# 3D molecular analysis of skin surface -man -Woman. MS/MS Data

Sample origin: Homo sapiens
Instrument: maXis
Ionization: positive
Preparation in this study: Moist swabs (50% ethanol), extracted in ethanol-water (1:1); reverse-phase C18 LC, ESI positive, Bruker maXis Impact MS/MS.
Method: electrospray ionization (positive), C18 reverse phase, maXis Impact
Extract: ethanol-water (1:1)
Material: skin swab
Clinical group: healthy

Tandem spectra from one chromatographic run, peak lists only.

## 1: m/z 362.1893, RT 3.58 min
89.9011/11
133.0838/23
188.1077/12
189.0616/14
221.1294/11
250.0804/14
273.2557/12
309.1949/13
326.1281/13
326.9913/13
327.1892/13
327.2397/13
351.1989/11
351.6951/14
354.6801/11
359.1547/11
360.1749/32
362.1891/100

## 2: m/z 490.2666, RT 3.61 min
106.9784/29
211.1000/27
217.1196/26
267.1575/21
327.1533/23
349.1861/22
380.2155/24
414.2026/23
415.2037/24
446.7497/26
478.8057/22
480.2658/22
481.2659/23
486.9186/42
487.2173/25
487.2498/25
488.5883/50
490.2645/100

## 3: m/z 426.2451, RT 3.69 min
117.1373/58
121.8935/60
203.0209/57
213.0476/60
219.1224/88
237.1061/58
241.1271/100
277.1020/72
307.1821/61
351.2100/61
382.2399/71
404.2216/62
404.7299/76
405.0663/62
405.3027/61
411.2224/83
417.2418/95
424.2470/61

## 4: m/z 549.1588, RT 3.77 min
107.0502/14
181.0582/13
193.1057/13
233.0777/22
297.0593/12
337.1064/51
338.1003/15
435.2093/13
481.2643/15
496.1577/14
498.9591/16
503.5980/19
516.5798/13
519.0118/15
547.2855/15
547.3889/13
547.6333/15
549.1614/100

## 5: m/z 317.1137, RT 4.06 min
107.0502/33
107.0853/20
129.1283/21
138.0271/27
149.0573/52
149.9346/24
157.0980/19
176.0331/22
213.0387/20
215.0537/24
228.1661/19
244.1450/17
245.0820/16
251.0883/21
253.0918/18
257.0685/19
315.2323/23
317.1140/100

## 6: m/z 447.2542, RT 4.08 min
166.0943/20
167.0318/20
197.0756/19
199.1205/25
205.0451/19
221.1440/19
233.0870/21
243.1572/22
254.0840/20
279.8187/22
281.0920/20
304.1404/19
361.1601/32
362.6747/19
432.9083/22
437.2091/21
445.1998/19
447.2590/100

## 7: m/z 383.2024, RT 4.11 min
97.9939/31
123.0388/30
151.1044/28
163.1474/34
173.1079/31
183.1318/28
192.1997/28
217.0872/33
240.0512/40
275.0846/28
293.6902/34
312.7779/31
315.1513/32
323.1765/29
347.2302/33
381.1797/30
381.2202/28
383.2001/100

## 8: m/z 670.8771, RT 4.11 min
232.1217/38
291.1003/40
327.0919/40
339.1408/40
347.2116/39
411.2344/38
450.0662/44
459.1816/40
538.1665/51
557.1509/37
625.9933/38
667.8983/46
668.2618/62
668.3500/46
668.3985/39
668.6970/38
669.3611/61
670.8754/100

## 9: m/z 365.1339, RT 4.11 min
95.0883/13
133.0593/12
165.1005/14
195.0968/14
209.0747/17
221.0795/13
223.1345/12
230.7501/12
251.1548/14
265.1408/12
267.1670/20
306.1674/12
317.1756/13
322.7758/14
333.1526/14
363.1762/29
363.2162/13
365.1330/100

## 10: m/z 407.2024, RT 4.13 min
124.0010/79
143.1074/75
154.8014/79
167.0369/100
168.0726/83
215.0012/85
223.0274/74
249.1086/72
265.0856/70
265.1440/74
277.0985/79
289.3200/74
351.1389/100
363.2243/83
365.2223/98
388.9854/85
405.1959/72
405.3024/85

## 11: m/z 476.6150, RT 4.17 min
101.9098/39
124.0832/39
162.0638/34
175.1408/37
199.1170/65
210.1179/31
215.9043/35
221.1384/100
307.1366/33
323.8891/37
362.2241/38
380.1651/38
441.2683/32
455.1435/34
458.2314/32
473.7541/35
474.2611/34
474.9295/32

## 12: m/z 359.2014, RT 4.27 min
105.0337/22
126.1559/22
131.0513/23
141.0579/25
165.1314/25
213.1263/20
215.1797/25
233.1967/28
244.0833/26
275.1212/25
278.1170/32
294.2536/23
313.1585/22
321.1620/22
327.3766/21
329.1039/25
339.1852/20
359.2014/100

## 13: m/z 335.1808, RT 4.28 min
98.9757/58
132.9814/92
137.0609/100
140.1210/82
153.0903/71
167.0758/85
191.0510/50
200.0768/48
217.0083/61
233.0295/58
245.9619/48
268.1703/56
313.1303/89
315.8304/91
319.1498/55
333.1167/59
333.1585/100
333.1888/55

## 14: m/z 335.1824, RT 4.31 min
150.0640/8
155.1063/9
163.8677/9
167.0628/12
223.1306/9
231.1586/9
235.1214/8
244.9546/8
245.1228/14
250.0994/11
259.1281/9
273.1044/8
299.1663/9
305.1759/10
316.1593/10
324.8246/11
333.2201/9
335.1807/100

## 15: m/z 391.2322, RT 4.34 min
87.9809/36
97.1034/37
155.1210/39
185.0599/41
189.0888/35
206.1637/36
217.1474/71
227.1266/56
231.1228/64
232.1186/36
245.1407/100
262.1129/36
354.2563/37
355.2076/72
361.8525/34
373.2257/53
374.2219/44
389.1924/53

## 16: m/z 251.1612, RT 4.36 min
121.0577/7
128.0608/7
139.0391/9
155.1037/7
180.0768/7
191.1031/6
191.2324/9
204.0829/12
207.0993/6
210.8858/13
226.0217/8
232.9928/6
233.1386/7
234.1517/6
235.1792/8
249.1055/9
249.1431/6
251.1602/100

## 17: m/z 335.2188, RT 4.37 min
139.1189/18
175.0748/17
177.0290/14
195.7924/16
209.0833/14
223.9707/19
253.1743/17
258.0620/17
275.2001/14
279.2264/14
281.0019/17
288.8091/15
293.1236/15
295.1895/14
331.1612/13
332.1398/20
333.1643/24
335.2219/100

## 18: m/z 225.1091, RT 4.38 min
84.9458/32
142.9766/72
142.9956/26
159.9750/70
167.1116/72
175.2092/36
184.9544/46
185.0979/82
191.1801/72
192.8902/70
201.1394/100
210.1553/76
223.0959/62
223.1256/80

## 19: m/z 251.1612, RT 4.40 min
99.9999/5
105.0988/6
115.9576/5
125.0582/6
141.0884/4
141.1144/5
162.1725/6
165.9865/5
199.0980/5
209.1206/6
210.0773/5
233.0656/6
233.1112/6
233.1415/13
234.1455/5
235.0204/5
249.1451/31
251.1613/100

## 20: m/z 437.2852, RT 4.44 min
112.9152/17
135.0828/17
151.1167/21
193.0838/17
261.1021/16
298.1618/20
300.1413/17
331.1577/16
334.1817/16
339.0970/21
345.2231/17
356.3575/24
375.1907/21
418.2874/20
419.2894/16
420.1988/20
435.2353/62
437.2851/100

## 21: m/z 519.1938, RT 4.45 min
151.1119/10
159.1455/10
186.1068/15
201.1255/11
206.0755/11
227.8390/10
269.1979/11
277.1785/10
287.1613/11
303.1038/11
331.1942/10
359.1511/11
400.2143/10
401.1944/10
412.2849/11
481.2303/13
497.1346/10
519.1898/100

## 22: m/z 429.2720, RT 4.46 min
103.0785/64
109.0614/31
123.0434/31
135.1106/26
147.0125/27
152.8761/39
157.0608/27
177.1113/89
201.0747/42
235.1520/30
266.0851/26
305.1795/27
375.2141/27
377.1829/40
414.2594/26
427.0607/41
427.1676/30
427.2630/100

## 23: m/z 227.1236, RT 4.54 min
108.0618/50
130.9465/71
135.0620/52
144.0759/72
169.1220/69
170.0603/71
185.0764/86
198.1837/100
208.1089/91
209.0892/67
209.1208/57
215.0862/83
225.1132/74

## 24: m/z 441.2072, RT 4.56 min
95.0492/9
125.8318/10
137.0561/8
192.1362/10
193.1224/10
199.1065/10
245.0603/18
263.0965/8
296.0826/9
303.0861/9
333.2434/11
373.0500/9
409.7423/12
426.1434/8
426.2215/9
430.1877/13
439.2716/11
441.2084/100

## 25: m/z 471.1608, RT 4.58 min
148.0833/38
197.0420/31
223.0364/32
228.1482/28
233.1568/28
236.1691/40
258.0044/28
260.8222/31
261.1094/100
281.1153/27
284.1267/34
321.1223/38
341.8474/28
415.2276/33
435.2760/28
455.2491/33
468.2660/39
471.1661/32

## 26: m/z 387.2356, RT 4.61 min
125.0894/22
153.1418/24
171.0453/28
171.1062/25
182.0963/24
185.1331/23
199.1374/26
213.1144/23
222.1100/22
226.1235/21
227.1306/23
245.1320/25
261.1084/23
268.1080/28
363.1107/25
367.1153/22
385.2224/25
387.2336/100

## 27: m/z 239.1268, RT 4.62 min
94.9328/15
95.0899/12
105.0356/27
106.0375/15
115.8783/13
117.0856/12
123.0432/13
126.1401/17
131.0876/17
132.0533/11
152.0797/17
162.8691/16
163.0758/100
164.0747/37
199.1121/21
215.0433/20
221.1120/17
237.1091/14

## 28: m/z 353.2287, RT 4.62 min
133.1006/18
192.1308/11
199.0981/12
200.1526/12
252.0956/11
275.1573/12
277.1020/18
289.8214/16
298.1480/14
314.1557/13
330.2346/14
333.2072/14
336.2477/11
346.9706/13
350.6879/11
351.1762/12
351.2150/13
353.2316/100

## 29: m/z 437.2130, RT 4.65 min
127.0762/14
154.8039/14
204.1027/15
217.1223/16
226.0755/13
256.0484/15
264.0497/14
293.1412/13
309.2151/14
370.0613/13
370.1877/15
373.2076/14
404.1093/14
418.2993/15
419.2606/15
429.3376/16
434.2094/14
435.2701/100

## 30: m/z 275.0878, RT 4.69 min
117.0748/100
132.1769/71
143.1051/71
153.1246/85
160.9861/61
195.1997/81
205.0451/63
214.1239/98
235.2006/39
245.0947/73
255.1290/64
273.1010/47
273.1635/73
